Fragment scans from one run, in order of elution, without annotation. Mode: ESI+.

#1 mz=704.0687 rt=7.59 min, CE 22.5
MZ	relative abundance
86.096	1.55
184.073	100.00
185.077	3.33

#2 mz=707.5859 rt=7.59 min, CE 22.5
MZ	relative abundance
86.096	1.50
184.073	100.00
185.077	15.73
186.078	1.62

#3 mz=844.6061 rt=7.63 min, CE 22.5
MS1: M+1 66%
MZ	relative abundance
184.073	28.64
196.074	18.40
252.269	4.30
264.268	100.00
282.279	14.12
502.498	15.81
504.513	6.74
520.509	18.21
589.498	4.21
844.612	30.15

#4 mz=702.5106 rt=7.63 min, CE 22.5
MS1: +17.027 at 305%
MZ	relative abundance
81.070	1.12
83.085	1.17
95.085	2.75
111.117	1.06
135.117	2.46
184.073	100.00
237.221	3.78
251.237	2.90
311.259	2.09
561.488	87.55

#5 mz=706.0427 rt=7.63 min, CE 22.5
MZ	relative abundance
86.096	1.37
184.073	100.00

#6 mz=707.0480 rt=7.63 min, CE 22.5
MZ	relative abundance
86.096	1.44
184.073	100.00
185.077	3.91

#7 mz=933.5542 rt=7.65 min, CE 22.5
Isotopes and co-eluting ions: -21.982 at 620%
MZ	relative abundance
116.085	7.06
184.073	14.09
243.068	7.98
283.019	100.00
406.727	8.04
656.558	7.95
673.510	32.42
750.959	7.55
774.194	8.22
933.541	32.13

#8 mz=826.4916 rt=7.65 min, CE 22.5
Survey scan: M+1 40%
MZ	relative abundance
80.947	3.41
86.096	11.01
146.982	32.32
184.074	7.62
402.383	1.69
523.469	11.94
545.454	30.08
637.841	1.57
669.446	44.34
728.520	100.00

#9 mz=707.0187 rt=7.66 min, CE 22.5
MZ	relative abundance
86.096	1.41
184.073	100.00
185.077	2.58

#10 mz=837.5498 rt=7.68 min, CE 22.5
MZ	relative abundance
81.070	6.92
95.086	3.43
184.073	54.44
185.077	6.92
186.078	7.75
239.236	6.50
265.253	3.81
577.519	100.00
652.535	25.49
706.534	10.57

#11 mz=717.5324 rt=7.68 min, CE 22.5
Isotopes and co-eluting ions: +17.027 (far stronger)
MZ	relative abundance
146.982	9.87
184.073	100.00
264.269	14.43
265.272	16.72
519.497	14.44
523.473	2.67
537.508	8.98
545.455	6.68
669.442	11.54
706.537	2.65

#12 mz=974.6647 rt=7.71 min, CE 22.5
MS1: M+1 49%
MZ	relative abundance
88.112	100.00
108.860	3.55
164.115	3.61
211.193	4.28
295.893	4.13
347.213	4.17
525.825	3.90
528.633	4.99
587.218	4.67

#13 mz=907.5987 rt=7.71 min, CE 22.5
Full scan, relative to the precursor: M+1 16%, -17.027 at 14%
MZ	relative abundance
70.061	3.19
93.070	4.93
339.290	23.79
340.293	37.28
341.296	23.46
342.299	5.69
627.534	18.23
628.538	66.89
629.542	76.76
630.544	100.00

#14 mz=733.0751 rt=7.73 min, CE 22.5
MZ	relative abundance
86.096	1.55
184.073	100.00
185.077	3.59

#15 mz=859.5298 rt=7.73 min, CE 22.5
MZ	relative abundance
120.966	1.21
184.073	100.00
185.077	7.06
207.998	16.27
283.019	17.44
577.517	3.26
652.537	2.80
673.515	1.07
674.520	5.53
859.535	4.08

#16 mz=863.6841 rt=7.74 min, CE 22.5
MZ	relative abundance
67.059	2.89
81.070	3.40
95.085	3.52
184.073	100.00
265.249	5.20
521.515	3.12
603.439	3.47
603.535	87.16
678.548	17.55
732.554	25.56

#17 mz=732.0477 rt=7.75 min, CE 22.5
MZ	relative abundance
86.096	1.44
184.073	100.00

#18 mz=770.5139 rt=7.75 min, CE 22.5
MZ	relative abundance
86.096	2.01
162.955	2.40
184.073	100.00
711.435	2.25

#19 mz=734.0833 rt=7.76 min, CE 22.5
MZ	relative abundance
86.096	1.54
184.073	100.00
185.077	15.94
186.078	1.28

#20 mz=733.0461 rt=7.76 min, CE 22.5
MZ	relative abundance
86.096	1.62
184.073	100.00
185.077	3.93

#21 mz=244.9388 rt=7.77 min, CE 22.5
MZ	relative abundance
78.347	12.08
91.232	100.00
91.238	47.24
111.264	13.20
131.897	16.08
159.575	13.27
195.760	13.39
226.179	27.10
235.258	13.18

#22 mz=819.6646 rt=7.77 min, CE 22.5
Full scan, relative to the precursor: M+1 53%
MZ	relative abundance
110.127	1.02
184.073	100.00
339.291	2.01
340.293	1.43
365.303	1.48
366.308	2.30
628.290	1.18
731.349	1.54
732.554	16.66
784.896	1.16

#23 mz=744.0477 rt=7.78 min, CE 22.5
MZ	relative abundance
86.096	4.24
146.981	8.43
184.073	100.00
196.073	16.06
549.484	1.96
571.468	5.46
572.477	2.81
695.461	4.18
696.459	1.99
732.553	3.11

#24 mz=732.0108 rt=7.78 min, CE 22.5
MZ	relative abundance
86.096	1.23
184.073	100.00

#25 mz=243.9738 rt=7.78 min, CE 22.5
MZ	relative abundance
79.245	11.39
91.236	100.00
93.433	12.59
118.279	12.77
132.477	14.10
173.816	13.59
226.182	16.94

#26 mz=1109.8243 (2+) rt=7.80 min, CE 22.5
MZ	relative abundance
184.073	100.00
571.472	25.49
572.476	6.04
695.466	33.15
696.469	6.23
732.554	54.35
733.563	16.49
754.535	73.24
755.536	32.45
1465.086	6.88

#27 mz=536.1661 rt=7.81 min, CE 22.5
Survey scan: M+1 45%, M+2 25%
MZ	relative abundance
149.045	13.33
167.056	13.61
223.064	5.36
239.095	7.79
281.050	16.13
299.062	100.00
344.976	7.02
359.028	12.39
415.037	33.57
503.108	14.69

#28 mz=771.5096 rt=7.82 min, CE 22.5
MZ	relative abundance
86.097	2.19
162.955	2.73
184.073	100.00
185.077	10.78
196.074	2.91
712.435	2.03

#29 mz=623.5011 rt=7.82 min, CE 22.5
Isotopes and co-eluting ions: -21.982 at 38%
MZ	relative abundance
57.071	7.10
71.086	9.05
81.070	14.42
93.070	9.55
95.086	8.70
105.070	6.60
119.086	6.92
145.103	7.38
500.872	7.01
623.503	100.00

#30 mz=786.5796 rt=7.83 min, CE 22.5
MZ	relative abundance
95.085	6.39
164.008	10.17
184.073	45.53
185.077	17.91
186.078	17.14
313.274	20.91
341.305	28.47
601.519	100.00
645.485	20.61
743.462	8.06

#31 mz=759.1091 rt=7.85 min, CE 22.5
MZ	relative abundance
86.096	1.69
184.073	100.00
185.077	3.58

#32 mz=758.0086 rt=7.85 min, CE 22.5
MZ	relative abundance
86.096	1.53
184.073	100.00

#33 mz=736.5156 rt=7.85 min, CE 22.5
MZ	relative abundance
86.096	1.78
164.008	1.80
184.073	100.00
185.077	44.92
186.078	44.34
187.081	9.41
188.082	1.64
239.237	1.29
551.503	22.80
595.467	1.92

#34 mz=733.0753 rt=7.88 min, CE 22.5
MZ	relative abundance
86.096	1.36
184.073	100.00
185.077	3.08

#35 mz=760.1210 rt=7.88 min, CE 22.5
MZ	relative abundance
86.096	1.59
184.073	100.00
185.077	15.84
186.078	1.74

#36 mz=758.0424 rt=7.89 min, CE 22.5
MZ	relative abundance
86.096	1.62
184.073	100.00

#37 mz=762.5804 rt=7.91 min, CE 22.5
MZ	relative abundance
81.070	2.43
95.086	3.78
109.101	2.43
184.073	24.32
185.077	10.24
186.078	10.71
187.081	2.40
239.237	3.37
265.252	3.77
577.519	100.00

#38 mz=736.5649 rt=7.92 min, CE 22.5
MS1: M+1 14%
MZ	relative abundance
86.096	2.12
184.073	100.00
185.077	39.99
186.078	44.56
187.081	9.77
188.083	1.67
551.502	5.73
736.568	9.67

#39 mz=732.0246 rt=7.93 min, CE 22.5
MZ	relative abundance
86.096	1.26
184.073	100.00

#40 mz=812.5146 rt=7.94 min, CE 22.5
MZ	relative abundance
164.008	34.77
184.073	82.13
185.077	26.71
186.078	25.02
339.289	30.15
341.304	10.97
627.534	100.00
671.501	72.27
769.478	25.66
812.510	24.35

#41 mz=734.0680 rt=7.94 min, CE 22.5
MZ	relative abundance
86.096	1.75
184.073	100.00
185.077	16.60
186.078	1.68

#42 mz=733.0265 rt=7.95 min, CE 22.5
MZ	relative abundance
86.096	1.58
184.073	100.00
185.077	2.46

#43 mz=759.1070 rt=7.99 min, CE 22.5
MZ	relative abundance
86.096	1.59
184.073	100.00
185.077	4.16

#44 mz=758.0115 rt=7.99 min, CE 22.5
MZ	relative abundance
86.096	1.30
184.073	100.00

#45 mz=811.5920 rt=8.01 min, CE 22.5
MZ	relative abundance
57.070	3.30
95.085	5.37
119.086	4.52
184.073	39.50
185.077	12.62
186.078	6.73
203.180	6.89
269.226	3.42
341.305	47.85
627.535	100.00

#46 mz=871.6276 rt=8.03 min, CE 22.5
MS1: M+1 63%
MZ	relative abundance
81.054	1.99
184.073	100.00
217.897	1.98
221.836	2.08
230.025	2.01
493.896	2.20
758.565	18.92

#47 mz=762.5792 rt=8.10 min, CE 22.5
MZ	relative abundance
120.966	3.97
164.008	11.99
184.073	19.19
185.077	5.87
186.078	7.20
324.253	3.20
341.305	6.79
577.519	100.00
621.485	17.80
719.461	6.67

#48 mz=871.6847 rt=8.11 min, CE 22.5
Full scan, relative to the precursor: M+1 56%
MZ	relative abundance
78.959	2.39
132.138	4.46
184.073	100.00
245.255	2.35
260.790	2.72
308.860	2.79
527.061	2.88
534.428	2.51
758.564	3.58
784.576	14.55

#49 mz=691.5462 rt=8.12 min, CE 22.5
MZ	relative abundance
81.070	2.22
83.085	2.73
95.086	2.03
184.073	24.17
185.077	3.17
237.222	2.04
239.237	2.15
549.488	9.17
550.491	100.00
576.507	2.50

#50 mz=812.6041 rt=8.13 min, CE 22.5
MZ	relative abundance
81.070	4.88
95.085	5.86
119.086	3.84
184.073	18.64
185.077	3.69
203.179	7.31
341.305	45.41
374.268	4.24
627.535	100.00
628.536	3.84

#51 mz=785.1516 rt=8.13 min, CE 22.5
MZ	relative abundance
86.096	1.75
184.073	100.00
185.077	3.72

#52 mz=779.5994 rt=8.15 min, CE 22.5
MZ	relative abundance
70.948	4.49
81.070	2.90
95.086	4.39
109.101	1.53
119.086	1.50
184.073	85.35
185.077	9.51
637.518	8.52
638.522	100.00
779.598	7.88

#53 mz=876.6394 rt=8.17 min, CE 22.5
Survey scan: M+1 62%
MZ	relative abundance
184.074	89.40
250.252	86.82
264.268	80.66
534.524	100.00
583.831	18.71
616.535	30.44
683.374	21.01
815.542	22.03
858.618	29.15
860.647	21.86

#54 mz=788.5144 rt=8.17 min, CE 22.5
MZ	relative abundance
67.060	4.40
95.086	4.00
164.008	13.01
184.073	23.41
185.077	9.49
186.078	8.20
603.534	100.00
647.500	19.43
745.478	7.21
788.512	7.59

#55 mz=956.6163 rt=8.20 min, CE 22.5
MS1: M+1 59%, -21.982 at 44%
MZ	relative abundance
84.968	4.85
274.866	5.97
341.304	7.09
381.254	5.27
667.007	5.61
679.566	100.00

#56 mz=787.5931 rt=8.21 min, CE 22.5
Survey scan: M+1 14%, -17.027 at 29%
MZ	relative abundance
86.096	1.93
184.073	100.00
185.077	31.57
186.078	20.06
187.081	1.91
603.534	4.08
647.502	1.20
787.594	7.12

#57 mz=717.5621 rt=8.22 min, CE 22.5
MZ	relative abundance
64.057	5.06
81.070	1.99
83.086	1.75
95.086	2.40
184.073	33.57
185.077	3.77
237.222	1.46
575.504	10.06
576.507	100.00
717.562	1.89

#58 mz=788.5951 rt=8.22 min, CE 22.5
MZ	relative abundance
67.060	4.54
81.070	3.45
95.086	4.57
164.008	8.56
184.073	16.15
185.077	7.00
186.078	5.46
603.535	100.00
647.501	14.47
745.477	5.32

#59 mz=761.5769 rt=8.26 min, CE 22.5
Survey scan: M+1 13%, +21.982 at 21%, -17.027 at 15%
MZ	relative abundance
86.096	1.06
184.073	100.00
185.077	35.03
186.078	22.81
187.081	2.81
198.089	1.38
577.520	3.30
735.574	1.03
761.585	7.75

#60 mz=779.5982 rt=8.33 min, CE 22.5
MZ	relative abundance
70.947	2.01
86.096	1.74
91.054	1.48
95.085	1.57
104.107	1.31
184.073	100.00
185.077	11.94
637.520	3.00
638.522	46.83
779.599	12.19

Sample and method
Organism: Homo sapiens
MS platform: Thermo Q Exactive Orbitrap
This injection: time: 24 h; material: HepG2 cells; treatment: untreated control; method: Reversed phase; Acquity CSH C18 (100 x 2.1mm, 1.7um); strain: HepG2; variable: Control
Data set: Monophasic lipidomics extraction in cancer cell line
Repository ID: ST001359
